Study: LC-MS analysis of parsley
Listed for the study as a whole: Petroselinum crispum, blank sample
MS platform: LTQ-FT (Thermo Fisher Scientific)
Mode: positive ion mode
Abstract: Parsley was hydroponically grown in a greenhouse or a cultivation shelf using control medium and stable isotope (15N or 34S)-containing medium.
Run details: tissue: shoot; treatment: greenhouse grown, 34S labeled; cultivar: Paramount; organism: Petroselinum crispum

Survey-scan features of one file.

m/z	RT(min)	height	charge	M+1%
106.4651	102.84	2.1e4	-	-
553.2171	102.87	3.9e4	-	-
443.2503	102.87	3.8e4	-	-
537.2448	102.87	3.4e4	1	22
615.3549	102.87	2.7e4	-	-
537.2831	102.87	2.2e4	-	-
533.3035	102.89	6.6e4	-	-
573.3437	102.89	6.5e4	1	13
533.3304	102.89	5.3e4	1	12
546.3185	102.89	4.5e4	1	30
560.3335	102.89	3.3e4	-	-
536.3116	102.89	3.2e4	1	10
585.3432	102.89	3.1e4	1	19
480.4626	102.89	2.9e4	-	-
599.3593	102.89	2.7e4	-	-
546.3036	102.89	2.7e4	-	-
553.2594	102.89	2.4e4	-	-
588.3796	102.92	8.5e4	1	16
537.2591	102.92	8.2e4	1	11
526.2305	102.92	3.5e4	-	-
480.4712	102.92	2.4e4	-	-
106.4652	102.92	2.2e4	-	-
581.6297	102.99	2.9e4	-	-
740.4971	103.02	7.2e4	1	39
1003.6105	103.05	1.0e5	1	71
536.3746	103.05	9.1e4	1	35
473.3058	103.05	6.5e4	1	36
549.3701	103.05	2.6e4	1	38
397.2380	103.05	2.4e4	-	-
998.6548	103.05	2.2e4	1	61
898.5444	103.08	4.2e4	1	46
379.2274	103.08	2.3e4	-	-
827.4949	103.14	2.2e4	1	54
509.2089	103.16	3.2e4	-	-
581.6096	103.16	3.0e4	-	-
544.3529	103.19	8.5e4	1	20
494.2439	103.19	8.1e4	-	-
503.3038	103.19	5.9e4	-	-
510.2174	103.19	5.6e4	-	-
517.3196	103.19	4.4e4	-	-
399.2234	103.19	4.3e4	-	-
529.3167	103.19	3.7e4	-	-
572.3324	103.19	2.8e4	-	-
516.3099	103.19	2.6e4	-	-
552.5364	103.19	2.6e4	-	-
488.2674	103.22	5.4e4	1	21
502.2949	103.22	3.4e4	-	-
650.0221	103.22	2.3e4	-	-
822.5391	103.26	1.1e5	1	50
536.3959	103.26	3.7e4	1	29
563.2668	103.32	5.8e4	1	34
854.5177	103.32	4.6e4	1	54
796.5237	103.32	2.7e4	1	56
513.2987	103.36	3.3e4	-	-
522.3590	103.36	2.2e4	-	-
784.5962	103.39	2.5e4	-	-
650.0658	103.46	2.6e4	-	-
613.9526	103.46	2.3e4	-	-
1255.8220	103.49	2.9e4	1	108
631.4012	103.52	2.6e4	1	36
514.3057	103.55	9.0e4	1	20
810.4908	103.55	4.9e4	1	41
617.3853	103.55	2.5e4	1	46
528.3215	103.59	1.1e5	1	17
449.2191	103.59	1.1e5	1	16
445.2630	103.59	9.3e4	1	19
458.2793	103.59	8.4e4	1	16
472.2950	103.59	8.3e4	1	15
782.5446	103.59	5.5e4	1	56
581.6076	103.59	4.0e4	-	-
526.2203	103.59	3.8e4	-	-
205.1953	103.59	2.8e4	-	-
337.1865	103.59	2.4e4	-	-
500.3267	103.59	2.1e4	-	-
633.4170	103.62	3.8e4	1	48
600.4280	103.66	3.8e4	-	-
526.2290	103.66	3.3e4	-	-
650.0434	103.66	2.8e4	-	-
581.6391	103.69	4.0e4	-	-
526.2455	103.69	4.0e4	-	-
650.0633	103.69	3.7e4	-	-
631.1154	103.69	3.7e4	1	52
649.4118	103.69	3.4e4	-	-
613.9522	103.69	3.1e4	-	-
480.4866	103.69	2.9e4	-	-
552.5576	103.69	2.6e4	-	-
597.3956	103.69	2.4e4	-	-
581.6233	103.72	2.7e4	-	-
780.5286	103.79	6.5e4	1	39
746.5231	103.79	3.9e4	1	46
766.4649	103.83	3.4e4	1	58
822.5394	103.89	4.4e4	-	-
581.6304	103.95	3.7e4	-	-
526.2376	103.95	3.2e4	-	-
613.9423	103.95	2.6e4	-	-
480.4793	103.95	2.5e4	-	-
1218.8765	103.95	2.5e4	2	144
1381.3307	103.95	2.2e4	-	-
690.6834	103.95	2.2e4	-	-
736.7262	103.95	2.2e4	-	-
602.4295	103.98	9.4e4	1	21
488.2900	103.98	6.2e4	1	19
661.4118	103.98	4.1e4	1	45
581.6149	103.98	2.6e4	-	-
526.2241	103.98	2.5e4	-	-
619.4283	104.05	2.1e4	-	-
645.4168	104.08	3.4e4	-	-
808.5593	104.16	1.1e5	1	48
813.5147	104.16	2.3e4	1	47
931.5419	104.19	6.8e4	1	42
947.5164	104.23	6.5e4	1	49
996.6292	104.30	3.4e4	-	-
1010.6452	104.33	3.2e4	1	53
747.5069	104.37	2.4e4	1	63
606.4168	104.44	6.4e4	1	34
563.3857	104.44	6.4e4	1	38
592.4013	104.44	4.3e4	1	42
522.3591	104.44	2.7e4	1	40
487.3216	104.47	7.1e4	1	34
1047.6156	104.47	4.9e4	1	71
411.2536	104.47	4.6e4	-	-
393.2429	104.47	3.0e4	1	30
578.4218	104.47	2.5e4	1	34
435.2901	104.61	4.4e4	1	30
565.4055	104.65	4.4e4	1	37
371.2221	104.65	2.2e4	1	36
601.4248	104.68	3.8e4	1	56
581.6205	104.68	2.4e4	-	-
526.2282	104.68	2.2e4	-	-
824.5545	104.75	2.5e4	1	49
584.4247	104.83	4.7e4	1	54
811.4980	104.86	8.4e4	1	45
827.4727	104.86	5.3e4	1	50
789.5170	104.86	3.3e4	1	47
507.3474	104.93	8.7e4	-	-
550.4179	104.93	4.5e4	-	-
967.6359	104.93	3.7e4	-	-
530.3328	104.97	2.3e4	-	-
651.1551	105.13	3.7e4	1	26
